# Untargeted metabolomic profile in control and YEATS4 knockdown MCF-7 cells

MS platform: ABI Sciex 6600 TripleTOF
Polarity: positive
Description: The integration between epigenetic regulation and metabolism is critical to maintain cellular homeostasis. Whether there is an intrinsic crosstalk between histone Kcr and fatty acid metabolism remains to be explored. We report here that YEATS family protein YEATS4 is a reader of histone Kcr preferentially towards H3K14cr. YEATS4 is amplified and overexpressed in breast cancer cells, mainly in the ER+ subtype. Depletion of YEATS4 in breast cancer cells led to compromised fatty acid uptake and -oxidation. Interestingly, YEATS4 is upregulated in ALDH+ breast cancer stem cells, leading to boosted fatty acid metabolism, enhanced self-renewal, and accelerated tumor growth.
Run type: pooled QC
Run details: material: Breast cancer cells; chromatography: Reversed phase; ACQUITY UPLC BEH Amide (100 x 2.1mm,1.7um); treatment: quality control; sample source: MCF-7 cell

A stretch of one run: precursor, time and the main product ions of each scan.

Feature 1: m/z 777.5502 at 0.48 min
strong (>30%): 549.5087 623.5228
medium (5-30%): 121.1044 169.1651 201.1694 221.0860 239.2352 265.2613 267.2219 285.2304 293.2418 311.2442 313.2757 339.2986 372.1117 430.0914 430.2634 432.2655 445.1315 458.2885 501.4173 760.5095

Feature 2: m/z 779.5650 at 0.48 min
strong (>30%): 625.5493
medium (5-30%): 171.1174 187.1524 203.1937 267.2173 269.2336 287.2466 339.2986 458.2795 623.5298 624.5444 762.5494 779.5598
weak (<5%): 117.0756 131.0873 161.1395 194.0223 201.1754 245.2327 293.2442 311.2517 313.2881

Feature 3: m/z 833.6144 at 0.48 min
strong (>30%): 679.5937
medium (5-30%): 171.1560 269.2289 287.2419 323.2817 339.3038 341.2975 355.0801 356.0872 397.3195 458.2915 625.5387 798.5678 816.6075
weak (<5%): 194.0262 201.1674 216.7899 232.9386 281.0212 282.0469 297.6770 301.2106

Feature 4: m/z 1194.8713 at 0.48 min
strong (>30%): 1194.8651
weak (<5%): 675.3943 679.5937 729.3230 731.4385 785.4134 816.5875 833.5377 841.4603 897.5220 899.6326 953.5852 1009.6268 1121.7512 1177.8361

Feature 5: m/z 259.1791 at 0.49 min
strong (>30%): 57.0661 69.0629 111.1181 127.1613 138.0005 175.0969 188.0781 203.1045 223.8130 242.0072 244.8400
medium (5-30%): 161.0799 163.1986 171.0297 176.0633 178.8790 180.7861 180.9713 181.8420 183.0892 187.0888 187.8026

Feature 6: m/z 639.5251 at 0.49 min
strong (>30%): 67.0553 95.0877 293.2491 311.2665 337.2953 339.3038 340.3012 388.4336 547.4713 582.2784 583.2623 604.5646 621.5416 622.3407
medium (5-30%): 146.8564 147.1257 195.9730 215.1851 217.1667 223.1638 227.1727 243.1705

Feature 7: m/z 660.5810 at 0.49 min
strong (>30%): 313.2881 339.2986 361.2853 625.5387
medium (5-30%): 69.0726 81.0717 91.0557 95.0891 105.0767 109.1036 121.1044 149.0256 203.1857 269.2358 285.2589 287.2466 311.2765 314.2889 387.2960 415.3585 639.5247 643.5648

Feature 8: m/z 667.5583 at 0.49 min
strong (>30%): 339.3012 667.5574
medium (5-30%): 175.1560 213.1695 269.2474 293.2298 311.2442 313.2806 338.2743 340.3090 385.2824 396.3369 520.4512 575.5224 610.4359 611.4328 621.5345 625.5493 643.5613 649.5576 654.8264
weak (<5%): 173.1438

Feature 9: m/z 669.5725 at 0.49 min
strong (>30%): 669.5778
medium (5-30%): 161.1342 215.1830 217.2019 311.2690 339.3090 341.3000 385.2879 386.2927 387.3071 415.3413 634.4879 651.5542 667.5501
weak (<5%): 177.1743 185.1391 188.9370 201.1734 208.9026 219.1885 227.1515 235.2113

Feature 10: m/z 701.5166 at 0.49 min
strong (>30%): 547.4943
medium (5-30%): 81.0730 237.2287 311.2790 339.2986 355.0801 371.1201 430.2430 669.5778
weak (<5%): 73.0301 120.0920 143.0932 149.1011 151.1208 179.9838 194.0399 221.1006 223.0651 230.1905 253.9402 265.1857 272.1562

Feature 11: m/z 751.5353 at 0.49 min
strong (>30%): 547.4976 597.5118
medium (5-30%): 54.9385 67.0484 131.0857 145.1007 151.1312 157.1048 173.1419 175.1486 203.1797 269.2358 285.2328 287.2538 311.2889 313.2931 355.0854 430.2547 432.2743 578.3647 723.5276 751.5406

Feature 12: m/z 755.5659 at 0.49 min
strong (>30%): 601.5378
medium (5-30%): 263.2486 265.7101 311.2740 337.2798 339.3012 434.2899 458.2795 597.5084 700.5701 751.5330
weak (<5%): 171.1137 176.8844 189.1766 220.1863 247.9980 269.2220 285.2328 289.9493 291.3077 312.2144 313.1538

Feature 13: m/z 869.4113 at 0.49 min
strong (>30%): 869.4144
medium (5-30%): 601.5620 751.3250 791.3719
weak (<5%): 91.0544 119.0884 136.0638 186.1003 196.2406 200.8964 204.7874 206.8783 213.1592 264.0632 277.1684 301.1447 339.2831 355.9280 365.2442 395.2548 459.2337 633.2424

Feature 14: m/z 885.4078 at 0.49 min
strong (>30%): 885.3996
medium (5-30%): 869.4019
weak (<5%): 119.0869 187.9049 193.7659 213.1469 294.1571 332.9295 395.2548 411.1645 459.2307 473.4120 502.4028 505.7537 527.0703 546.7547 649.2174 677.0060 751.3326 767.3186 807.3488 844.4553

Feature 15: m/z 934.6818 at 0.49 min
strong (>30%): 749.4539 885.4038 934.6844
medium (5-30%): 114.8615 527.3156 675.3760 693.3945 731.4385 747.1396 767.3225 805.5409 861.5671 899.6410 917.6835
weak (<5%): 40.0224 158.0768 179.8537 197.0901 214.1823 253.1659 261.0074 272.0078

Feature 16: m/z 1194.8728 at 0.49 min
strong (>30%): 1194.8749
medium (5-30%): 934.6672 953.5679
weak (<5%): 255.1846 259.1783 273.1982 293.2779 334.3645 351.2190 361.9454 401.4087 581.2784 612.2010 629.6086 674.1385 675.3834 688.4297 731.4841 749.4385 785.3859 841.4318 897.5262

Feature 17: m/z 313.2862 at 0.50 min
strong (>30%): 43.0553 55.0552 57.0734 69.0703 71.0891 81.0692 83.0872 85.1029 97.0990 109.1051 136.0654
medium (5-30%): 59.0393 67.0541 91.0598 93.0744 95.0959 99.0419 103.0767 105.0738 115.0559 125.0992 135.1212

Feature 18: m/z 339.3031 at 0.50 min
strong (>30%): 55.0573 57.0702 67.0553 69.0703 83.0860 95.0891 97.1018 109.1036 111.1195
medium (5-30%): 41.0388 43.0535 71.0512 74.9765 79.0560 81.0705 85.1016 93.0717 121.1060 135.1212 149.1354 195.1829 339.3064

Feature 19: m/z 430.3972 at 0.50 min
strong (>30%): 164.0876 165.0973 430.3975
medium (5-30%): 166.0974 205.1234
weak (<5%): 57.0723 69.0703 71.0867 85.1003 95.0877 109.1021 136.0950 149.1028 163.1205 175.1151 191.1106 192.1105 206.1290 219.1428 220.1446 233.1617 402.3525

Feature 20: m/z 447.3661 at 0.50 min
strong (>30%): 71.0867 85.1029 149.0256 165.0900 429.4068 430.3975
medium (5-30%): 43.0553 57.0713 69.0715 73.0445 83.0898 95.0863 99.1216 135.0820 141.1647 164.0876 166.0937 167.0442 176.1078 178.1071 205.1234 343.0262

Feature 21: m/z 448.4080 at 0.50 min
strong (>30%): 164.0876 165.0973 430.4004
medium (5-30%): 57.0713 71.0856 85.1029 149.0273 150.0309 205.1315 429.4155
weak (<5%): 83.0501 99.1174 135.0820 152.0882 343.0470 387.3568 415.3728

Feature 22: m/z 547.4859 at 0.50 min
strong (>30%): 530.4571
weak (<5%): 430.3975 547.4910

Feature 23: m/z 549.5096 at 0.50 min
strong (>30%): 530.4506 532.4561 549.5087
medium (5-30%): 81.0717 95.0877 109.1051 135.1212 547.4845
weak (<5%): 57.0723 69.0715 71.0903 83.0885 85.1029 93.0717 97.1032 111.1151 119.0807 121.1075 123.0812 137.1413 237.2374 239.2460

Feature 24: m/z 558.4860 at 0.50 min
strong (>30%): 558.4894
medium (5-30%): 532.4626 549.5120
weak (<5%): 57.0702 63.0220 149.1217 169.0664 208.1436 208.8092 225.0657 237.2265 239.2352 248.1352 264.2368 266.0263 267.0312 270.2977 283.2709 285.2589 292.2199 304.1593 512.4858

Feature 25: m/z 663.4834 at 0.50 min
strong (>30%): 551.3485 607.4118 663.4859
medium (5-30%): 495.2839 558.4828
weak (<5%): 439.2211

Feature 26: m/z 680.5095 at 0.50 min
strong (>30%): 551.3452 607.4222 663.4786
medium (5-30%): 385.2906 439.1946 495.2807 605.5325 662.7006
weak (<5%): 69.9150 99.0559 114.8404 121.9674 133.0885 170.9832 206.2481 266.2533 273.9955 286.7229 295.1220 307.2332 343.8205 346.7165

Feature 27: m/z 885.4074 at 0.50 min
strong (>30%): 885.4080
medium (5-30%): 591.9869 607.4014 663.4822 680.5319 767.3147 807.3688
weak (<5%): 67.0507 94.9151 97.8580 119.0838 173.8602 194.8453 202.9133 237.2720 275.7804 289.7722 302.8592 316.1703 336.8593 339.2598 430.6949

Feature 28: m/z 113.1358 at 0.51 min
strong (>30%): 41.0045 41.9758 43.0229 44.0494 44.9022 48.9935 53.0317 54.0362 55.0252 56.0389 59.0351 63.0576 67.0641 68.0111 68.9683 70.0579 73.8761 74.0187 76.0111 76.9082 95.0173 105.0353

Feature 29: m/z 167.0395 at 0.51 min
strong (>30%): 65.0394 93.0405 95.0576 121.0410 149.0325
medium (5-30%): 40.0180 41.0388 43.0304 44.0272 55.0479 64.9012 66.0475 67.9223 77.0373 81.0705 97.8580 108.0273 114.9308 122.0093 137.0607 139.1051 152.0639

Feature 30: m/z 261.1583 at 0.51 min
strong (>30%): 41.0397 73.0685 81.0414 94.0790 109.0258 111.1151 115.0544 130.8444 135.1000 136.0720 141.0796 153.0133 157.0695 164.0804 169.0646 179.0630 181.0961 185.1047 187.0294 197.0644 243.7998 248.2415

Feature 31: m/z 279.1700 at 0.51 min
strong (>30%): 149.0273
medium (5-30%): 57.0713
weak (<5%): 201.0478

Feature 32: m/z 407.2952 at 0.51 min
strong (>30%): 149.0291
medium (5-30%): 57.0702 69.0715 71.0856 111.1210 167.0387
weak (<5%): 129.1348

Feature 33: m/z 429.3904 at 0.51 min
strong (>30%): 149.0273 165.0936
medium (5-30%): 57.0723 69.0715 71.0844 85.1029 95.0863 109.1021 163.1133 175.1170 177.1051 191.1165 205.1274 289.2294 401.3580 411.3754 429.3922
weak (<5%): 97.1018 111.1195 123.1218 159.1228 219.1469

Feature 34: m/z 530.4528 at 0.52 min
strong (>30%): 530.4474
medium (5-30%): 147.1205 165.0918 205.1415 289.2342 292.2151 429.3922 512.4635
weak (<5%): 95.0918 99.0461 119.0087 137.9836 152.1453 163.1205 163.8770 173.1160 177.1200 191.1165 209.1362 229.1533 233.1231 258.8955

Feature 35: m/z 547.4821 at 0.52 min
strong (>30%): 530.4506
medium (5-30%): 547.4878
weak (<5%): 135.1212

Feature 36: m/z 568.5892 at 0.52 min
strong (>30%): 530.4603 568.5880
medium (5-30%): 283.2756 312.3485 547.4910
weak (<5%): 123.1264 125.1322 136.1179 155.1486 210.1577 214.8430 237.2265 255.2228 266.2946 284.3007 287.1800 292.2103 293.1311 295.2162 300.2942 311.3013 550.5832

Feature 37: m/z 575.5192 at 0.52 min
strong (>30%): 558.4861 568.5780
medium (5-30%): 69.0715 81.0743 83.0885 85.1054 95.0863 97.1046 107.0872 109.1051 121.1075 123.1171 135.1228 137.1364 149.1337 219.2114 237.2374 265.2658 433.1338 530.4442
weak (<5%): 125.1369 134.0110

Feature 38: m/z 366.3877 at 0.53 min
strong (>30%): 69.0704 71.0880 81.0706 83.0873 95.0905 97.1019 109.1022 111.1211 114.0993 135.1230 142.1266
medium (5-30%): 57.0713 67.0576 100.0769 107.0902 121.1061 123.1234 125.1009 128.1164 139.1185 153.1335 163.1547

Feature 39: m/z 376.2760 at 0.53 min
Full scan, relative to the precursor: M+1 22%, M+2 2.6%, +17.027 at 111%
strong (>30%): 376.2742
medium (5-30%): 292.2154 293.1988 302.1995
weak (<5%): 57.0713 209.1364 218.1351 275.1858 358.2628

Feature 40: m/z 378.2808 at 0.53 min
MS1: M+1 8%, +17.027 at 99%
strong (>30%): 376.2742
medium (5-30%): 302.1995 378.2833
weak (<5%): 292.2130 293.1964

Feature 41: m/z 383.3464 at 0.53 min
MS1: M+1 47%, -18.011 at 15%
strong (>30%): 378.2778
medium (5-30%): 295.2043 304.1988 383.3432
weak (<5%): 81.0731 95.0864 133.1048 145.1076 277.1967 294.2200 303.2069 360.2632 365.3224

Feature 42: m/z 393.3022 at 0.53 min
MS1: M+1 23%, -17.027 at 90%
strong (>30%): 376.2742
medium (5-30%): 292.2130 293.1988 302.1995
weak (<5%): 57.0724 209.1364 358.2628 377.2698

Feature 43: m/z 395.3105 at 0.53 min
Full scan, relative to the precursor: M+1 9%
strong (>30%): 376.2769 378.2805
weak (<5%): 302.1971

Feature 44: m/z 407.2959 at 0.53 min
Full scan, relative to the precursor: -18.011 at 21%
strong (>30%): 378.2778
weak (<5%): 149.0292 377.2780 390.2836

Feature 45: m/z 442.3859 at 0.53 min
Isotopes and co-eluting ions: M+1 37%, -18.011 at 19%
strong (>30%): 84.0818
medium (5-30%): 69.0680 102.0960 112.1129 121.1045 123.1250 135.1246 139.1202 145.1026 149.0258 149.1373 160.1262 163.1224 164.1075 187.1507 349.2940 365.3332 367.3533 376.2687 384.3371 390.2863 424.3838

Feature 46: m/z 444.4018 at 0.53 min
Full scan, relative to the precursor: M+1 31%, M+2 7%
strong (>30%): 444.3999
medium (5-30%): 376.2769 426.3896 427.3681
weak (<5%): 57.0597 58.0287 64.9455 69.0482 84.0831 123.0704 133.0902 135.1181 137.1365 147.1190 148.8697 149.1373 161.1379 165.8422 171.1176 367.3614 369.3628 409.3687

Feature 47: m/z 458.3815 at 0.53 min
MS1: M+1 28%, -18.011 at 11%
strong (>30%): 376.2742 444.3999 458.3882
medium (5-30%): 81.0731 83.0630 95.0878 135.1164 137.1332 140.0733 145.1042 148.0768 150.0879 151.1158 157.9675 171.1268 173.8566 177.1520 332.2250 398.2729 408.3797 426.3925 440.3680

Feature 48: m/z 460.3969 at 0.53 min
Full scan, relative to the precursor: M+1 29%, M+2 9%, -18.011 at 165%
strong (>30%): 376.2742 442.3816 460.3913
medium (5-30%): 83.0207 85.0783 89.0647 109.1008 125.1229 133.0967 135.0870 140.8445 145.1076 160.1493 161.1361 165.1263 169.8093 177.1296 369.3601 377.2753 424.3780 440.3533 458.3762

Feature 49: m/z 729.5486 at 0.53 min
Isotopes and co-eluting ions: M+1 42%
strong (>30%): 575.5229
medium (5-30%): 107.1179 180.8864 215.1873 235.2762 237.2224 284.0925 293.2999 315.6909 319.0709 333.0632 339.2938 356.1803 376.2660 377.2562 385.3407 424.3490 430.2550 439.0331 442.3787 460.4004 483.1801

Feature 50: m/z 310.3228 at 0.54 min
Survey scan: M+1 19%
strong (>30%): 57.0713 69.0704 71.0892 83.0873 97.1061 111.1211 125.1009
medium (5-30%): 43.0572 55.0563 67.0565 81.0744 85.1068 93.0718 95.0864 100.0797 107.0844 109.1052 114.0918 121.1046 135.1230 142.1267 149.1373

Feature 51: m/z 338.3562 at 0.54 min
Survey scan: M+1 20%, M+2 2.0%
strong (>30%): 55.0552 57.0713 69.0727 71.0868 81.0718 83.0873 95.0878 97.1033 109.1037 111.1196 114.0948 135.1214
medium (5-30%): 43.0545 67.0542 85.1017 93.0718 100.0783 107.0888 121.1061 125.0977 128.1101 149.1356

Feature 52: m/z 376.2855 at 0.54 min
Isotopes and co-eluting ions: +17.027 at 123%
strong (>30%): 292.2130 293.1964 302.1996
medium (5-30%): 57.0713 209.1365 275.1882 358.2628
weak (<5%): 218.1352

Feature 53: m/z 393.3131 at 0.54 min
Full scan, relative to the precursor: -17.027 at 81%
strong (>30%): 376.3015
medium (5-30%): 293.1989 302.1971
weak (<5%): 209.1345 292.2130 358.2655 377.2700

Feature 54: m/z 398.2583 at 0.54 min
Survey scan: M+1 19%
strong (>30%): 376.2743 398.2590
weak (<5%): 302.1996

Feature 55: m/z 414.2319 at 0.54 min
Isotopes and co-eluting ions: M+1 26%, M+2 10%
strong (>30%): 398.2562 414.2284
medium (5-30%): 121.0659
weak (<5%): 89.0607

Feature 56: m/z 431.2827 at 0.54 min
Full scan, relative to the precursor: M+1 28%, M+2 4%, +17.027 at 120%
strong (>30%): 289.1891 306.1925 307.1991 391.2588
medium (5-30%): 57.0692 373.2489 414.2284
weak (<5%): 85.0679 91.0532 205.1317 222.1365 330.1917 347.2222 390.2531

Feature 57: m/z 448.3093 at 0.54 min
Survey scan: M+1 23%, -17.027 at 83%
strong (>30%): 289.1915 391.2616
medium (5-30%): 57.0703 306.1900 307.1991 376.2661 431.2848
weak (<5%): 330.1969 347.2143 373.2489

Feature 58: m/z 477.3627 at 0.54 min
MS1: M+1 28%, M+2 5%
strong (>30%): 60.0447 102.0932
medium (5-30%): 376.2770 391.2588
weak (<5%): 43.0194 101.0733 289.1891 307.2040 431.2819

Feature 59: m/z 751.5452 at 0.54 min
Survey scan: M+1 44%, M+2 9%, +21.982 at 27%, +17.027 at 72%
strong (>30%): 376.2770

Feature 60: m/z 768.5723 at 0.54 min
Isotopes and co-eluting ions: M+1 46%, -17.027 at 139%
strong (>30%): 376.2743 393.3047

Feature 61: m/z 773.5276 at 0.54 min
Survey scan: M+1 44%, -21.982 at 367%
strong (>30%): 376.2770 398.2590
medium (5-30%): 393.2991

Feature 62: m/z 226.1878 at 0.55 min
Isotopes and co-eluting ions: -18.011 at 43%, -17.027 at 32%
strong (>30%): 79.0548 81.0731 91.0572 93.0718 95.0892 131.0891
medium (5-30%): 41.0388 43.0213 55.0563 67.0530 69.0716 83.0848 97.0687 105.0783 107.0917 109.1081 111.0841 119.0916 120.0613 121.1092 135.1115 147.1241

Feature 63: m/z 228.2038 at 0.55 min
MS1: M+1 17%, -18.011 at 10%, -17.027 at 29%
strong (>30%): 55.0563 67.0565 81.0744 95.0878
medium (5-30%): 41.0397 43.0563 57.0713 69.0692 71.0489 77.0411 79.0536 83.0873 85.0654 91.0612 93.0731 97.1019 102.0946 109.1022 117.0606 119.0870 123.1219 133.1049
